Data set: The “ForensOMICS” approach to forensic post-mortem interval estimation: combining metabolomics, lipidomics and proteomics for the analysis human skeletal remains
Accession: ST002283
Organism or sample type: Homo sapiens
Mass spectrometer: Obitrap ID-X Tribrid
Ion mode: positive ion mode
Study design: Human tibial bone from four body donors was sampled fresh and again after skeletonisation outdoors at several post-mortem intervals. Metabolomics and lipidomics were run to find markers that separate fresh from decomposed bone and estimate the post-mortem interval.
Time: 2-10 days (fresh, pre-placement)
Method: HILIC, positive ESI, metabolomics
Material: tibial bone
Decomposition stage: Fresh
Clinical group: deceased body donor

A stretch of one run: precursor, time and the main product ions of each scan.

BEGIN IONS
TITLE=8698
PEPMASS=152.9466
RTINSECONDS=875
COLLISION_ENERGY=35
102.021 62
107.000 100
108.044 77
120.019 42
130.016 81
END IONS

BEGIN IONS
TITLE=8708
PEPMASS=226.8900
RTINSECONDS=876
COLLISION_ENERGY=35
67.997 24
83.085 30
93.865 26
100.112 100
END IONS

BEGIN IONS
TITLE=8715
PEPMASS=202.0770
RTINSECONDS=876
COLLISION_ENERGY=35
54.563 3
66.639 3
88.233 4
131.458 3
147.314 3
147.329 4
147.338 4
147.347 6
147.356 6
147.364 7
147.373 4
163.347 3
173.461 6
202.077 100
END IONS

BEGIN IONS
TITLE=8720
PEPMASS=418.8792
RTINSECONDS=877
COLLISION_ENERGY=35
66.047 33
71.085 93
90.127 31
90.976 69
138.058 32
149.023 100
191.087 43
204.163 37
205.762 37
282.904 62
325.139 34
368.844 43
END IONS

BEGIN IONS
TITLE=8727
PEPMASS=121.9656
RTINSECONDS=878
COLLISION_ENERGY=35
57.046 46
62.941 35
80.049 61
93.057 77
94.065 100
111.978 39
END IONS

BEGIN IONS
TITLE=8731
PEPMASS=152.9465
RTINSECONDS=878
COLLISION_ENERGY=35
69.040 59
88.990 58
102.021 94
107.000 100
END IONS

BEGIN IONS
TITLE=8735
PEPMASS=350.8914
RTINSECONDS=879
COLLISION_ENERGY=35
90.976 100
90.979 27
93.856 27
156.151 21
160.089 23
164.046 22
208.197 25
270.184 23
314.661 24
326.125 27
END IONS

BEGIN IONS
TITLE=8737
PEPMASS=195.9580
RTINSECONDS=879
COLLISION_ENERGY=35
65.444 16
71.299 16
89.059 26
92.826 18
95.319 17
106.549 18
109.191 17
111.148 17
119.719 17
165.612 19
173.459 100
END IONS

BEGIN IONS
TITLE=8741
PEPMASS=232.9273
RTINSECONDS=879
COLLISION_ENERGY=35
62.045 88
71.004 81
96.079 84
101.134 100
141.083 75
205.163 81
230.210 97
END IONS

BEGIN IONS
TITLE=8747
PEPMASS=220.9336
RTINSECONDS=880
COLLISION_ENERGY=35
53.837 21
55.535 23
56.473 19
62.811 20
69.755 21
72.396 20
75.799 20
90.976 100
95.183 20
98.162 20
98.209 21
126.689 19
132.629 22
173.463 66
END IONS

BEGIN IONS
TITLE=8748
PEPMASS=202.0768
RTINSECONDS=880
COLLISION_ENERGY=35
59.060 3
66.001 3
101.941 3
102.091 4
171.150 3
189.243 3
202.077 100
END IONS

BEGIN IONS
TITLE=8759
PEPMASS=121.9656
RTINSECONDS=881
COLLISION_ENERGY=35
62.929 58
69.054 56
80.049 64
93.057 100
94.064 58
115.939 53
END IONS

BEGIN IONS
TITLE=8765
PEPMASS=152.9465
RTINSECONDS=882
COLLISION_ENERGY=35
88.990 60
95.003 48
102.021 88
107.000 100
108.044 82
116.109 52
130.016 72
END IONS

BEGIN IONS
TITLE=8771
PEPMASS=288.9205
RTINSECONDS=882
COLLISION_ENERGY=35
57.069 67
70.071 30
84.959 27
90.976 100
121.104 31
171.137 97
237.907 95
256.862 27
END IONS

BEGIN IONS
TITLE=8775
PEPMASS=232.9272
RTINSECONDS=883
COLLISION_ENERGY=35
57.211 25
61.084 25
62.496 26
64.502 25
83.209 26
93.233 27
95.450 27
167.693 25
173.462 100
188.948 25
END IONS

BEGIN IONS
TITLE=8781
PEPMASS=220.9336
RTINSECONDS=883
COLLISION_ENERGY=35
53.894 19
63.731 18
70.544 24
87.300 22
90.976 100
108.718 18
110.930 18
117.466 18
147.379 19
173.459 78
END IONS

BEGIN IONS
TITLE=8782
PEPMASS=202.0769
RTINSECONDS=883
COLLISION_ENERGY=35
54.070 3
82.963 3
113.126 3
135.966 4
171.206 3
202.077 100
END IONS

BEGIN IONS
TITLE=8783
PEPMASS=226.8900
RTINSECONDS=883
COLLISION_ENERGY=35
58.887 31
73.891 31
100.111 100
175.794 32
190.041 33
END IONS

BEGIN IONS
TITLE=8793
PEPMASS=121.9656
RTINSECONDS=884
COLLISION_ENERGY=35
54.025 57
80.049 74
80.879 58
93.057 78
94.065 100
102.949 63
END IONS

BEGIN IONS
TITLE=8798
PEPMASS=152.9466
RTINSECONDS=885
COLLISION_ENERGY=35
54.020 46
72.903 51
75.909 51
81.941 57
88.990 54
107.000 60
130.016 100
END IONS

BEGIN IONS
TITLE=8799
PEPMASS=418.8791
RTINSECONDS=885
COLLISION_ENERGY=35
71.085 66
90.976 62
149.023 100
151.043 29
164.802 34
232.927 44
282.904 44
416.112 31
END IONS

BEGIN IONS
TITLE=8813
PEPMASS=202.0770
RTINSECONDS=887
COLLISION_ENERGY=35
53.687 3
56.292 3
61.448 3
151.481 3
173.457 10
202.077 100
END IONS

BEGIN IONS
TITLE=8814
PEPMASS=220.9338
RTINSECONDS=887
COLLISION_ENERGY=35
59.937 25
69.019 25
72.069 25
89.035 23
90.976 100
145.856 23
END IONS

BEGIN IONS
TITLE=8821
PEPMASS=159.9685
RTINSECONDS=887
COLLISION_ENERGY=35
73.987 73
75.026 81
92.052 86
93.036 100
116.971 62
139.173 84
END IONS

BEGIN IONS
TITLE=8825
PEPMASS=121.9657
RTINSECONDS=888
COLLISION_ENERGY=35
62.929 54
79.041 43
80.049 100
94.065 48
108.942 41
END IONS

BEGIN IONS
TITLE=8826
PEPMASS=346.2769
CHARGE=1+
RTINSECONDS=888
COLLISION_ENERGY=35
60.916 11
75.026 84
93.036 86
96.931 10
117.072 36
148.156 11
162.210 14
243.835 12
286.219 22
304.229 100
END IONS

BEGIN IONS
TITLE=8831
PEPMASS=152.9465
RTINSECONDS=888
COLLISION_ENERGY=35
50.145 32
51.238 35
57.485 35
59.455 34
70.863 32
102.688 34
109.948 39
119.271 31
125.258 34
130.016 100
END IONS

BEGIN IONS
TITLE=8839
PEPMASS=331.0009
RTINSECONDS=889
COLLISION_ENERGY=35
89.832 10
94.659 10
98.984 100
104.303 10
137.579 10
147.335 12
147.344 10
147.354 17
147.363 20
147.374 13
147.383 10
162.559 10
167.875 9
173.460 26
END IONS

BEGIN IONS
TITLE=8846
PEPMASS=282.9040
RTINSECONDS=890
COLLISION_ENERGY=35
71.941 55
84.959 56
88.076 48
89.059 100
133.085 85
167.208 46
176.077 56
181.919 49
200.235 55
220.905 50
234.862 46
240.156 56
END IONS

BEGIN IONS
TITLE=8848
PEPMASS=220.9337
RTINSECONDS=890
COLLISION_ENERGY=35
56.906 24
57.015 26
72.222 21
72.500 20
90.976 95
148.404 23
173.460 100
END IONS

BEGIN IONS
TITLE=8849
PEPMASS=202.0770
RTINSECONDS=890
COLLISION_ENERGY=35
102.091 4
121.964 4
187.872 3
202.077 100
END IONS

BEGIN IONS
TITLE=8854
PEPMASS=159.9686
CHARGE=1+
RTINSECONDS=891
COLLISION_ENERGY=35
92.052 53
93.036 100
118.035 30
136.042 40
END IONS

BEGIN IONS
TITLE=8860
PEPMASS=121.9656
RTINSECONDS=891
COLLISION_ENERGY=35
53.027 51
57.896 54
62.929 95
80.049 100
END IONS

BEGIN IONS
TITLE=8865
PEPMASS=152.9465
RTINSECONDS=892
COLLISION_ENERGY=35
59.062 47
102.021 100
107.000 73
108.044 47
111.890 42
118.982 44
126.054 53
130.016 68
144.088 52
END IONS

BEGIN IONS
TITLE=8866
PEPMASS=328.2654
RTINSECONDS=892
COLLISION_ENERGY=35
75.026 26
89.059 23
93.036 53
98.984 100
103.130 14
117.072 18
178.926 15
END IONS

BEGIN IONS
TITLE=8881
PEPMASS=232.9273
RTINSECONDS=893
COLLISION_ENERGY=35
62.153 39
104.277 39
107.619 35
112.968 46
153.622 40
173.462 100
227.482 49
END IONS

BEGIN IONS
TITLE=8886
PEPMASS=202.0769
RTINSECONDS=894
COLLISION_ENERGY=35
70.100 4
80.881 3
94.911 3
97.934 4
136.090 4
169.188 4
202.077 100
END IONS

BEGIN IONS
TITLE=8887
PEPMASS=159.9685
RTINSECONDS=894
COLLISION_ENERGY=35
50.910 57
75.026 72
92.052 97
93.036 100
105.019 64
114.870 62
END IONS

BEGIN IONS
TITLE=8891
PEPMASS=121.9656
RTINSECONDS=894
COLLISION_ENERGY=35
62.929 100
64.900 50
80.049 62
84.880 46
93.057 89
END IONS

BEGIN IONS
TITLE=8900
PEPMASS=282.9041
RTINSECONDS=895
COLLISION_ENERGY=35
67.072 35
75.079 36
89.059 100
112.899 39
121.971 39
149.095 49
243.298 44
256.865 42
END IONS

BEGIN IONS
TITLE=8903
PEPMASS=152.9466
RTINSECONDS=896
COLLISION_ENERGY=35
78.013 53
98.085 74
102.022 100
107.000 67
108.044 95
134.007 51
135.096 66
END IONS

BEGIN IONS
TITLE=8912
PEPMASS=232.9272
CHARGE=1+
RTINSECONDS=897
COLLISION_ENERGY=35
101.874 90
110.082 88
177.155 100
182.036 94
225.024 83
END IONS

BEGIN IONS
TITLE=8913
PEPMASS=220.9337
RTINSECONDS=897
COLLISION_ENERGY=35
54.871 20
66.361 21
66.424 20
82.257 18
87.044 23
88.185 17
90.976 100
102.202 17
114.466 20
173.460 71
217.891 18
END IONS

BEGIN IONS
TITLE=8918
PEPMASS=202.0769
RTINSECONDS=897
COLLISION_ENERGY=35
102.091 5
107.040 3
128.832 3
191.878 4
202.077 100
END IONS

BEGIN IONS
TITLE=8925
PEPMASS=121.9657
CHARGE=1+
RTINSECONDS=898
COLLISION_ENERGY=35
62.929 74
78.101 62
79.897 62
80.049 68
93.057 100
94.065 80
111.105 60
END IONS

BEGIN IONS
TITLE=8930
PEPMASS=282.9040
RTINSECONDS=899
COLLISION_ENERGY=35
84.959 58
89.059 100
131.905 38
133.085 43
142.154 37
171.077 45
END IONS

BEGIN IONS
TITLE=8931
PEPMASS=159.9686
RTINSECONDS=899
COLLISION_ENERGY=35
92.052 100
93.036 88
128.955 37
136.042 37
END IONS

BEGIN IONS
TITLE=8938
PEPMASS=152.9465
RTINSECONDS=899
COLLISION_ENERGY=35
63.944 46
88.990 99
102.021 68
107.000 81
108.044 79
130.016 100
END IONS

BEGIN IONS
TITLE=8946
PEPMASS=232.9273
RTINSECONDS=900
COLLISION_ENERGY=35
62.920 100
70.053 93
118.948 94
141.138 98
END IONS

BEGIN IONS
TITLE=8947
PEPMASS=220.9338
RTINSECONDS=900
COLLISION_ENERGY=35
53.021 12
60.021 15
90.976 100
111.063 16
END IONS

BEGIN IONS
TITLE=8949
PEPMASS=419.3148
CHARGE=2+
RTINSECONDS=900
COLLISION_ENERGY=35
131.654 14
137.151 12
149.023 46
173.459 100
184.606 12
208.366 13
248.340 14
252.813 14
268.492 14
282.904 18
350.892 24
360.149 16
614.609 16
798.938 16
END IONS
